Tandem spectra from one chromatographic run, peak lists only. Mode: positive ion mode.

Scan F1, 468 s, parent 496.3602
-----
1) 57.0719/296
2) 69.0720/177
3) 71.0878/341
4) 81.0724/133
5) 85.1037/209
6) 86.0989/245
7) 95.0885/272
8) 104.1103/518
9) 184.0791/519
10) 225.2277/261
11) 299.2678/1000
12) 317.2787/221
13) 478.3430/96
14) 496.3573/272
-----

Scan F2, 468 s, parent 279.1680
-----
1) 57.0719/98
2) 121.0322/40
3) 149.0280/1000
4) 201.0526/100
5) 219.0636/144
-----

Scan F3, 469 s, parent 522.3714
-----
1) 55.0562/33
2) 60.0828/158
3) 67.0564/23
4) 69.0722/27
5) 71.0752/43
6) 81.0726/46
7) 86.0991/457
8) 98.9872/27
9) 104.1102/1000
10) 125.0036/239
11) 149.1007/36
12) 184.0790/849
13) 504.3607/88
14) 522.3701/336
-----

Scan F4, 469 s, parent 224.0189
-----
1) 56.9442/231
2) 58.0671/167
3) 72.9394/234
4) 79.0567/229
5) 91.0570/213
6) 93.0728/757
7) 97.9718/271
8) 113.9673/1000
9) 121.0686/219
10) 131.9784/188
11) 141.9631/463
12) 155.9794/149
13) 159.9742/517
14) 165.0599/370
-----

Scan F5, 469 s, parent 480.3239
-----
1) 55.0562/175
2) 57.0718/100
3) 62.0622/384
4) 67.0564/168
5) 69.0721/250
6) 81.0723/148
7) 83.0882/94
8) 95.0884/229
9) 97.1045/99
10) 109.1046/111
11) 149.1003/97
12) 165.0963/274
13) 308.3032/94
14) 339.2991/1000
-----

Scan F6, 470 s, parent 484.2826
-----
1) 57.0719/439
2) 60.0466/90
3) 67.0564/93
4) 71.0878/198
5) 81.0723/105
6) 85.1038/108
7) 88.0421/648
8) 95.0884/149
9) 98.9874/239
10) 106.0529/262
11) 109.1045/107
12) 155.0151/232
13) 299.2670/1000
14) 379.2367/239
-----

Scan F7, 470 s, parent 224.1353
-----
1) 56.9442/170
2) 58.0671/150
3) 72.9394/233
4) 79.0566/188
5) 91.0571/188
6) 93.0728/664
7) 97.9718/207
8) 113.9673/931
9) 121.0685/232
10) 131.9786/152
11) 141.9631/545
12) 159.9741/636
13) 165.0597/317
14) 224.1351/1000
-----

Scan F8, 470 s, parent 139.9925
-----
1) 57.9369/251
2) 58.0672/642
3) 69.0720/53
4) 70.0673/102
5) 72.0829/63
6) 83.0629/220
7) 116.9755/1000
8) 119.0434/49
9) 123.0958/56
10) 139.9928/87
-----

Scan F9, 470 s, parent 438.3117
-----
1) 55.0562/120
2) 56.0516/63
3) 57.0718/82
4) 58.0672/53
5) 67.0565/55
6) 69.0721/92
7) 84.0835/225
8) 98.9871/93
9) 155.0150/96
10) 266.2922/1000
11) 284.3035/502
12) 364.2728/68
13) 420.2996/390
14) 438.3117/722
-----

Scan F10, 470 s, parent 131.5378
-----
1) 69.0721/54
2) 79.0014/36
3) 86.0991/1000
4) 88.0070/798
5) 88.1146/23
6) 89.0049/32
7) 97.0127/349
8) 111.0237/25
9) 115.9679/128
10) 116.9756/63
-----

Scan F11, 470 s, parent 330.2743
-----
1) 55.0562/159
2) 57.0719/88
3) 67.0564/110
4) 69.0721/170
5) 76.0417/1000
6) 81.0725/109
7) 83.0881/111
8) 93.0730/84
9) 97.1042/151
10) 107.0888/92
11) 121.1050/78
12) 135.1208/96
13) 237.2279/76
14) 312.2628/296
-----

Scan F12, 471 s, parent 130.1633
-----
1) 57.0720/100
2) 74.0258/31
3) 74.0987/121
4) 78.0012/230
5) 84.0834/27
6) 86.0091/32
7) 86.0990/19
8) 87.0068/911
9) 88.1148/436
10) 96.0124/27
11) 112.9706/20
12) 113.9674/178
13) 130.1632/1000
-----

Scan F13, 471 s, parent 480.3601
-----
1) 55.0562/69
2) 60.0829/144
3) 62.0622/141
4) 69.0722/113
5) 71.0752/77
6) 81.0725/66
7) 86.0992/839
8) 98.9873/83
9) 104.1103/962
10) 125.0040/508
11) 181.0322/119
12) 184.0793/318
13) 339.2998/432
14) 480.3607/1000
-----

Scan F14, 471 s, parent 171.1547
-----
1) 55.0563/214
2) 72.0467/980
3) 83.0882/237
4) 89.0738/921
5) 117.9351/29
6) 171.1546/1000
-----

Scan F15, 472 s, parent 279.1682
-----
1) 57.0718/60
2) 67.0563/46
3) 71.0876/27
4) 81.0723/55
5) 95.0519/22
6) 95.0886/57
7) 121.0321/46
8) 149.0280/1000
9) 173.0579/31
10) 201.0526/272
11) 219.0431/21
12) 219.0639/367
-----

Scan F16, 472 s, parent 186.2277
-----
1) 57.0718/84
2) 59.9426/32
3) 74.0988/38
4) 100.9700/35
5) 115.9579/51
6) 116.9553/121
7) 117.9628/57
8) 118.9711/158
9) 119.9790/174
10) 130.1630/169
11) 134.9663/24
12) 162.9728/36
13) 163.9704/64
14) 186.2274/1000
-----

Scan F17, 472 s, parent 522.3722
-----
1) 55.0562/21
2) 60.0828/142
3) 69.0720/25
4) 71.0751/45
5) 86.0991/500
6) 98.9871/21
7) 104.1102/1000
8) 125.0038/266
9) 184.0790/866
10) 504.3599/82
11) 522.3711/392
-----

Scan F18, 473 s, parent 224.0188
-----
1) 56.9442/201
2) 58.0671/171
3) 72.9394/223
4) 79.0566/273
5) 91.0570/200
6) 93.0728/806
7) 97.9719/262
8) 113.9672/1000
9) 121.0686/273
10) 131.9785/204
11) 141.9630/528
12) 159.9741/714
13) 165.0597/427
14) 200.9789/137
-----

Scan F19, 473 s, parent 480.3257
-----
1) 57.0355/27
2) 60.0828/178
3) 69.0720/23
4) 71.0752/115
5) 86.0991/844
6) 98.9872/64
7) 104.1102/1000
8) 125.0037/564
9) 181.0316/140
10) 184.0790/343
11) 240.1067/85
12) 339.2994/26
-----

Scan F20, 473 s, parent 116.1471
-----
1) 57.0718/14
2) 60.0464/13
3) 68.9854/9
4) 70.0674/34
5) 72.0831/21
6) 74.0987/423
7) 75.1026/10
8) 81.0722/17
9) 81.9837/9
10) 98.0995/117
11) 100.1151/9
12) 116.1470/1000
-----

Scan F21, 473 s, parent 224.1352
-----
1) 56.9442/227
2) 58.0671/144
3) 72.9393/258
4) 79.0566/228
5) 91.0571/177
6) 93.0728/580
7) 97.9718/211
8) 113.9673/1000
9) 121.0685/249
10) 131.9785/189
11) 141.9631/591
12) 159.9742/723
13) 165.0596/333
14) 224.1350/982
-----

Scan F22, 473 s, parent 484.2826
-----
1) 57.0718/294
2) 71.0877/193
3) 81.0724/120
4) 86.0990/210
5) 88.0420/605
6) 98.9872/320
7) 104.1103/967
8) 105.1133/291
9) 106.0532/230
10) 125.0037/183
11) 155.0155/260
12) 184.0789/135
13) 299.2668/1000
14) 379.2350/291
-----

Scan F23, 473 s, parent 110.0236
-----
1) 74.9999/25
2) 78.0013/271
3) 87.0068/1000
4) 96.0123/61
-----

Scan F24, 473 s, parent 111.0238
-----
1) 64.9812/45
2) 69.0470/45
3) 70.0673/332
4) 83.0627/72
5) 87.0066/58
6) 88.0070/1000
7) 93.0477/156
8) 97.0126/579
-----

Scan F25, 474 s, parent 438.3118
-----
1) 55.0562/92
2) 56.0513/46
3) 57.0719/66
4) 67.0564/52
5) 69.0720/83
6) 83.0881/51
7) 84.0834/240
8) 98.9875/74
9) 155.0154/84
10) 266.2923/1000
11) 284.3034/535
12) 364.2720/80
13) 420.2997/408
14) 438.3111/822
-----

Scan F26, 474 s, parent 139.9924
-----
1) 55.0310/56
2) 57.9368/285
3) 58.0672/811
4) 69.0721/121
5) 70.0674/134
6) 83.0630/293
7) 97.0786/61
8) 116.9755/1000
9) 122.0645/62
10) 123.0952/64
-----

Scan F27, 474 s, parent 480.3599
-----
1) 55.0563/51
2) 60.0828/123
3) 71.0753/76
4) 86.0992/625
5) 95.0882/74
6) 98.9871/67
7) 104.1103/855
8) 125.0038/537
9) 165.0962/146
10) 181.0321/134
11) 184.0788/262
12) 240.1070/64
13) 339.2998/84
14) 480.3595/1000
-----

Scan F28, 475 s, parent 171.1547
-----
1) 55.0562/187
2) 61.8853/26
3) 72.0467/945
4) 83.0881/268
5) 85.9590/26
6) 89.0737/912
7) 171.1545/1000
-----

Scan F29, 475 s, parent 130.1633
-----
1) 57.0719/98
2) 70.0674/10
3) 74.0260/32
4) 74.0988/116
5) 78.0013/117
6) 84.0833/13
7) 86.0089/13
8) 86.0993/12
9) 87.0068/513
10) 88.1148/388
11) 96.0124/34
12) 112.9702/15
13) 113.9673/92
14) 130.1632/1000
-----

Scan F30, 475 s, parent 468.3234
-----
1) 57.0719/278
2) 62.0621/254
3) 71.0878/156
4) 81.0724/111
5) 83.0879/62
6) 95.0885/131
7) 97.1043/72
8) 98.9873/82
9) 155.0151/60
10) 296.3045/116
11) 327.2997/1000
12) 349.3587/58
13) 414.4865/67
14) 450.3108/59
-----

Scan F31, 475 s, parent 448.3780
-----
1) 55.0562/339
2) 57.0355/406
3) 67.0565/637
4) 69.0721/386
5) 75.0464/330
6) 81.0725/751
7) 83.0883/397
8) 95.0886/1000
9) 109.1048/492
10) 121.1047/322
11) 135.1209/441
12) 151.0803/818
13) 247.2503/576
14) 339.2997/557
-----

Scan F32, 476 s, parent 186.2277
-----
1) 57.0718/93
2) 59.9426/30
3) 74.0987/53
4) 100.9699/46
5) 115.9576/44
6) 116.9553/81
7) 116.9757/36
8) 117.9632/53
9) 117.9837/36
10) 118.9712/174
11) 119.9790/175
12) 130.1630/142
13) 134.9663/48
14) 186.2274/1000
-----

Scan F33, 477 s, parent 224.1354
-----
1) 56.9442/175
2) 72.9394/257
3) 79.0567/190
4) 91.0570/166
5) 93.0728/678
6) 97.9719/223
7) 113.9673/1000
8) 121.0685/242
9) 131.9783/214
10) 141.9631/646
11) 155.9796/141
12) 159.9742/648
13) 165.0597/356
14) 224.1351/904
-----

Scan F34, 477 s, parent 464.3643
-----
1) 67.0564/49
2) 81.0723/65
3) 95.0883/76
4) 122.0763/58
5) 123.0841/107
6) 150.0725/176
7) 151.0800/1000
8) 191.1125/178
9) 292.3091/99
10) 310.3209/78
11) 388.3080/58
12) 428.3406/184
13) 446.3575/209
14) 464.3707/355
-----

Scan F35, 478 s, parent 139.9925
-----
1) 55.0310/93
2) 57.9367/259
3) 58.0672/863
4) 62.0094/58
5) 70.0673/211
6) 72.0830/86
7) 75.9396/56
8) 83.0631/332
9) 105.8750/67
10) 112.9804/62
11) 116.9756/1000
12) 136.9730/70
-----

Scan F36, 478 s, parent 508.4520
-----
1) 95.0884/60
2) 109.1049/62
3) 143.9712/55
4) 145.0666/53
5) 149.1010/1000
6) 149.1361/57
7) 165.0964/102
8) 427.3705/267
-----

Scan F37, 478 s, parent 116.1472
-----
1) 57.0719/15
2) 60.0465/19
3) 70.0673/27
4) 72.0830/33
5) 74.0987/482
6) 81.0720/13
7) 98.0995/127
8) 100.1153/13
9) 116.1470/1000
-----

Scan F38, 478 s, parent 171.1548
-----
1) 55.0562/218
2) 72.0466/1000
3) 83.0881/256
4) 89.0737/833
5) 100.1156/30
6) 171.1544/925
-----

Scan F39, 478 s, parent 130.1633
-----
1) 57.0720/83
2) 74.0258/17
3) 74.0988/92
4) 78.0012/98
5) 84.0834/15
6) 86.0091/13
7) 86.0989/20
8) 87.0067/377
9) 88.1148/388
10) 96.0125/23
11) 110.0251/9
12) 113.9673/96
13) 130.1631/1000
-----

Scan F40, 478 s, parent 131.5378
-----
1) 60.0464/22
2) 69.0720/54
3) 72.0830/29
4) 79.0013/63
5) 86.0991/1000
6) 87.0066/56
7) 88.0070/958
8) 88.1149/26
9) 89.1182/39
10) 97.0125/472
11) 115.9679/125
12) 116.9757/59
-----

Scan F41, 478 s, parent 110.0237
-----
1) 78.0012/230
2) 87.0068/1000
3) 96.0123/59
-----

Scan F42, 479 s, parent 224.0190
-----
1) 56.9442/180
2) 72.9394/251
3) 79.0566/202
4) 91.0571/164
5) 93.0728/698
6) 97.9719/215
7) 113.9673/1000
8) 121.0686/203
9) 131.9783/178
10) 141.9631/605
11) 155.9796/126
12) 159.9742/657
13) 165.0598/361
14) 200.9790/122
-----

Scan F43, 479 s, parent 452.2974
-----
1) 69.0721/161
2) 74.0082/371
3) 81.0725/312
4) 92.0194/120
5) 93.0729/110
6) 95.0885/260
7) 107.0887/112
8) 109.1047/170
9) 120.0152/250
10) 120.9991/196
11) 135.1210/113
12) 138.0264/160
13) 162.0270/1000
14) 180.0381/168
-----

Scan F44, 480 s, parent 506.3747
-----
1) 56.0513/44
2) 60.0827/203
3) 67.0563/62
4) 71.0753/124
5) 81.0725/82
6) 86.0991/1000
7) 95.0888/77
8) 98.9873/97
9) 104.1102/907
10) 125.0036/556
11) 181.0326/116
12) 184.0791/311
13) 438.0476/48
14) 506.3763/905
-----

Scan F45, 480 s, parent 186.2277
-----
1) 57.0718/68
2) 74.0986/60
3) 75.9375/32
4) 100.9702/31
5) 115.9576/56
6) 116.9554/99
7) 116.9755/35
8) 117.9632/36
9) 118.9711/168
10) 119.9790/165
11) 130.1632/192
12) 134.9668/29
13) 163.9700/42
14) 186.2274/1000
-----

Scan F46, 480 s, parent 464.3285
-----
1) 55.0562/127
2) 56.0515/101
3) 67.0564/167
4) 69.0721/119
5) 70.0674/91
6) 81.0723/170
7) 83.0882/98
8) 84.0834/238
9) 95.0885/157
10) 98.9872/164
11) 292.3087/895
12) 310.3197/659
13) 446.3155/522
14) 464.3273/1000
-----

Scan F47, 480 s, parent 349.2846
-----
1) 57.0718/72
2) 69.0720/62
3) 81.0723/106
4) 83.0877/35
5) 95.0884/78
6) 107.0889/47
7) 109.0683/121
8) 123.0844/520
9) 179.1485/812
10) 245.2966/36
11) 293.2204/46
12) 308.6908/36
13) 343.7919/39
14) 349.2841/1000
-----

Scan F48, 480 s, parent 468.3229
-----
1) 57.0718/322
2) 62.0621/387
3) 69.0720/57
4) 71.0878/141
5) 81.0723/67
6) 83.0881/77
7) 85.1039/89
8) 95.0888/144
9) 98.9871/74
10) 296.3039/106
11) 327.2991/1000
12) 379.2507/58
13) 411.1690/62
14) 468.3203/92
-----

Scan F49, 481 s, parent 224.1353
-----
1) 56.9443/233
2) 58.0671/140
3) 72.9393/256
4) 79.0566/221
5) 91.0571/152
6) 93.0728/712
7) 97.9717/215
8) 113.9673/1000
9) 121.0686/196
10) 131.9784/200
11) 141.9630/622
12) 159.9742/728
13) 165.0597/383
14) 224.1349/959
-----

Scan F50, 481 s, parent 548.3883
-----
1) 60.0829/163
2) 86.0990/371
3) 104.1102/1000
4) 109.8698/45
5) 125.0036/292
6) 184.0791/840
7) 301.0177/48
8) 482.5003/58
9) 548.3898/285
-----

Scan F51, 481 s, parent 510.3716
-----
1) 57.0719/61
2) 60.0828/146
3) 71.0752/54
4) 71.0877/43
5) 86.0990/496
6) 95.0885/41
7) 104.1103/1000
8) 125.0039/238
9) 149.1009/237
10) 184.0791/792
11) 313.2824/70
12) 411.3745/49
13) 492.3615/71
14) 510.3705/372
-----

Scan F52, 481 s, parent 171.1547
-----
1) 55.0562/225
2) 72.0466/1000
3) 83.0880/244
4) 89.0737/955
5) 171.1545/993
-----

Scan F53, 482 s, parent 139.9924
-----
1) 55.0310/122
2) 57.9368/310
3) 58.0672/994
4) 69.0719/167
5) 70.0674/157
6) 72.0831/99
7) 83.0630/478
8) 102.9789/57
9) 116.9754/1000
10) 123.0960/76
11) 126.9720/78
-----

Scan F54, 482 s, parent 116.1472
-----
1) 55.0562/9
2) 57.0719/13
3) 70.0673/33
4) 72.0830/29
5) 74.0987/444
6) 81.0724/20
7) 98.0994/124
8) 100.1151/24
9) 116.1470/1000
-----

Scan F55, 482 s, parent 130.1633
-----
1) 57.0719/84
2) 74.0257/11
3) 74.0987/104
4) 78.0011/113
5) 84.0835/16
6) 86.0992/15
7) 87.0068/412
8) 88.1148/401
9) 113.9673/89
10) 130.1632/1000
-----

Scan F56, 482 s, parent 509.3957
-----
1) 60.0828/125
2) 71.0750/71
3) 86.0991/279
4) 104.1101/1000
5) 105.1075/29
6) 105.1137/110
7) 125.0037/135
8) 135.1195/34
9) 184.0788/123
10) 509.3926/144
-----

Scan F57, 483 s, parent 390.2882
-----
1) 81.0723/51
2) 109.1045/54
3) 121.0685/83
4) 136.0925/117
5) 137.0640/121
6) 137.1003/108
7) 138.0723/40
8) 164.0883/316
9) 165.0961/1000
10) 177.0969/87
11) 205.1284/83
12) 344.2821/72
13) 372.2766/158
14) 390.2878/852
-----

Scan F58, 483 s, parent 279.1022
-----
1) 57.0718/25
2) 78.0470/17
3) 95.0885/49
4) 98.0005/16
5) 121.0314/18
6) 149.0280/445
7) 173.0575/54
8) 201.0528/292
9) 219.0638/465
10) 279.1018/1000
-----

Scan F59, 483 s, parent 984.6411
-----
1) 67.0564/250
2) 69.0721/50
3) 81.0725/94
4) 91.0566/57
5) 105.0732/46
6) 107.0893/146
7) 109.1046/1000
8) 123.1206/67
9) 127.1157/715
10) 133.1055/241
11) 151.1164/176
12) 169.1275/245
13) 187.1388/432
14) 355.2574/81
-----

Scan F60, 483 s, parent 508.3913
-----
1) 55.0561/48
2) 60.0828/93
3) 81.0725/62
4) 82.0548/45
5) 86.0991/308
6) 104.1102/1000
7) 125.0038/128
8) 149.1008/84
9) 165.0602/150
10) 165.0964/111
11) 184.0794/111
12) 445.3443/85
13) 472.8614/53
14) 508.3923/296
-----

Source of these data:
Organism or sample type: Mus musculus
Acquired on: Q Exactive
Study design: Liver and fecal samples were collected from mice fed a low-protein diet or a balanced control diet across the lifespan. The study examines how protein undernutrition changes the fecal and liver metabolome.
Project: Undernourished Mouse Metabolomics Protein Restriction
